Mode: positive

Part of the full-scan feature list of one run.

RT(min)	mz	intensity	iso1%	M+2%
15.07	698.262	5.6e1	-	-
15.07	349.231	5.1e1	-	-
15.07	1579.951	5.1e1	-	-
15.08	790.454	1.4e2	-	-
15.08	990.552	1.0e2	-	-
15.08	864.564	8.6e1	-	-
15.08	885.982	7.0e1	-	-
15.08	665.267	6.7e1	-	-
15.08	754.489	5.6e1	-	-
15.08	618.427	5.3e1	-	-
15.08	475.315	5.1e1	-	-
15.08	675.425	4.9e1	-	-
15.08	693.271	4.4e1	-	-
15.09	601.426	1.4e2	38	-
15.09	790.943	9.9e1	-	-
15.09	799.940	8.7e1	66	-
15.09	738.487	8.1e1	-	-
15.09	742.271	6.6e1	-	-
15.09	935.555	5.9e1	-	-
15.09	1384.769	5.2e1	-	-
15.09	115.965	1.2e2	-	-
15.09	805.486	1.1e2	-	-
15.09	649.406	8.3e1	-	-
15.09	262.251	8.1e1	-	-
15.09	731.397	7.6e1	-	-
15.09	985.574	6.4e1	-	-
15.09	618.418	5.7e1	-	-
15.09	768.478	5.4e1	-	-
15.09	813.552	5.2e1	-	-
15.09	504.349	4.3e1	-	-
15.09	919.462	3.8e1	-	-
15.10	770.470	1.5e2	-	-
15.10	863.555	1.5e2	-	-
15.10	886.480	9.9e1	83	-
15.10	756.509	8.6e1	-	-
15.10	878.530	7.1e1	-	-
15.10	764.445	6.7e1	-	-
15.10	844.467	5.9e1	-	-
15.10	886.984	4.9e1	-	-
15.11	970.602	1.5e2	41	20
15.11	644.255	1.5e2	25	-
15.11	673.431	1.3e2	-	-
15.11	735.393	1.0e2	-	-
15.11	984.584	9.2e1	-	-
15.11	878.543	7.3e1	-	-
15.11	833.462	7.0e1	-	-
15.11	978.562	5.5e1	-	-
15.12	565.418	9.3e1	49	52
15.12	517.355	9.3e1	-	-
15.12	748.469	8.4e1	-	-
15.12	710.457	7.1e1	-	-
15.12	686.273	6.6e1	-	-
15.12	858.419	6.3e1	-	-
15.12	935.574	6.1e1	-	-
15.12	737.486	5.6e1	-	-
15.12	497.237	5.5e1	-	-
15.12	688.415	4.1e1	-	-
15.12	569.414	3.7e1	-	-
15.13	691.444	1.5e2	-	-
15.13	692.439	8.0e1	-	-
15.13	738.495	6.4e1	-	-
15.13	809.397	6.0e1	-	-
15.13	903.458	5.7e1	-	-
15.13	101.009	5.7e1	-	-
15.13	979.548	5.4e1	-	-
15.13	983.526	4.1e1	-	-
15.14	869.411	1.1e2	46	78
15.14	539.366	1.1e2	42	-
15.14	713.364	9.7e1	-	-
15.14	496.240	9.3e1	49	-
15.14	477.318	8.5e1	-	-
15.14	865.434	8.1e1	-	-
15.14	697.364	6.8e1	-	-
15.14	636.417	6.4e1	-	-
15.14	792.951	6.2e1	-	-
15.14	690.418	4.4e1	-	-
15.14	873.436	3.9e1	-	-
15.14	111.519	3.9e1	-	-
15.15	754.463	1.4e2	-	-
15.15	402.197	1.2e2	47	-
15.15	539.373	1.2e2	-	-
15.15	701.429	9.4e1	-	-
15.15	586.435	9.3e1	-	-
15.15	633.418	8.5e1	43	-
15.15	763.445	7.0e1	-	-
15.15	643.450	6.7e1	-	-
15.15	331.279	5.6e1	-	-
15.15	699.427	4.7e1	-	-
15.15	571.463	4.4e1	-	-
15.15	680.371	4.3e1	-	-
15.15	852.565	1.2e2	-	-
15.15	705.395	8.6e1	-	-
15.15	143.960	7.2e1	-	-
15.15	499.339	5.6e1	-	-
15.15	1005.545	4.3e1	-	-
15.16	861.468	1.4e2	-	-
15.16	838.554	9.9e1	-	-
15.16	723.375	8.6e1	-	-
15.16	718.431	5.0e1	-	-
15.16	779.410	4.8e1	-	-
15.16	139.989	4.1e1	-	-
15.16	637.409	3.9e1	-	-
15.17	868.562	8.4e1	-	-
15.17	658.292	7.9e1	-	-
15.17	854.561	6.8e1	-	-
15.17	432.211	5.9e1	-	-
15.17	739.366	5.1e1	-	-
15.18	732.552	5.0e1	-	-
15.18	497.307	4.6e1	-	-
15.18	707.288	4.5e1	-	-
15.19	515.364	1.2e2	38	-
15.19	149.023	8.0e1	-	-
15.19	184.985	5.5e1	-	-
15.19	432.217	4.9e1	-	-
15.19	650.422	4.6e1	-	-
15.19	701.278	4.0e1	-	-
15.20	691.286	9.7e1	-	-
15.20	685.279	9.1e1	-	-
15.20	243.884	7.0e1	-	-
15.20	947.493	6.8e1	-	-
15.20	857.493	6.6e1	-	-
15.20	505.238	6.2e1	-	-
15.20	719.278	4.3e1	-	-
15.20	952.566	3.6e1	-	-
15.21	589.473	1.2e2	-	-
15.21	842.535	9.4e1	-	-
15.21	705.284	5.8e1	-	-
15.21	644.262	5.7e1	-	-
15.21	899.467	4.9e1	-	-
15.22	847.481	1.0e2	-	-
15.22	138.979	7.5e1	-	-
15.22	878.547	6.8e1	-	-
15.22	907.482	6.4e1	63	-
15.22	504.739	6.2e1	-	-
15.22	853.570	5.3e1	-	-
15.22	520.395	4.4e1	-	-
15.23	768.523	1.5e2	-	-
15.23	687.288	1.3e2	-	-
15.23	349.228	6.7e1	-	-
15.24	675.273	7.6e1	-	-
15.24	647.391	5.7e1	-	-
15.25	767.483	1.3e2	-	-
15.25	711.354	1.2e2	-	-
15.25	627.277	1.1e2	35	-
15.25	642.271	1.1e2	-	-
15.25	769.398	8.4e1	-	-
15.25	858.519	5.2e1	-	-
15.25	226.177	5.1e1	-	-
15.25	701.263	4.8e1	-	-
15.25	228.196	3.6e1	-	-
15.25	470.280	3.5e1	-	-
15.26	789.932	1.2e2	58	-
15.26	410.194	1.2e2	41	-
15.26	725.443	1.2e2	-	-
15.26	724.407	1.1e2	-	-
15.26	848.530	7.9e1	-	-
15.26	879.553	7.7e1	63	-
15.26	660.412	7.0e1	-	-
15.26	766.471	6.4e1	-	-
15.26	537.408	6.0e1	-	-
15.26	727.305	4.6e1	-	-
15.26	619.350	4.5e1	-	-
15.26	144.983	4.3e1	-	-
15.26	497.309	4.2e1	-	-
15.26	751.383	1.5e2	-	-
15.26	276.265	1.5e2	-	-
15.26	731.389	1.1e2	-	-
15.26	699.415	1.1e2	67	-
15.26	809.418	1.0e2	-	-
15.26	513.354	9.4e1	42	-
15.26	823.531	9.1e1	-	-
15.26	695.353	8.9e1	41	-
15.26	531.366	8.1e1	36	48
15.26	335.258	7.5e1	-	-
15.26	637.361	7.3e1	-	-
15.26	541.389	6.8e1	46	-
15.26	886.423	6.2e1	-	-
15.26	703.274	6.0e1	-	-
15.26	963.344	5.0e1	-	-
15.26	837.441	3.9e1	-	-
15.26	435.280	3.6e1	-	-
15.26	511.289	3.5e1	-	-
15.27	730.414	1.5e2	-	-
15.27	715.396	1.4e2	-	-
15.27	828.513	1.4e2	-	-
15.27	591.256	1.4e2	-	-
15.27	659.277	1.3e2	-	-
15.27	867.396	1.2e2	51	79
15.27	699.407	1.1e2	-	-
15.27	658.269	1.1e2	-	-
15.27	773.382	9.2e1	65	-
15.27	640.266	7.4e1	-	-
15.27	1213.539	6.6e1	72	-
15.27	710.447	4.8e1	-	-
15.27	493.307	4.1e1	-	-
15.27	618.428	4.1e1	-	-
15.28	663.403	1.5e2	42	-
15.28	715.404	1.4e2	-	-
15.28	475.301	1.3e2	-	-
15.28	776.423	1.3e2	-	-
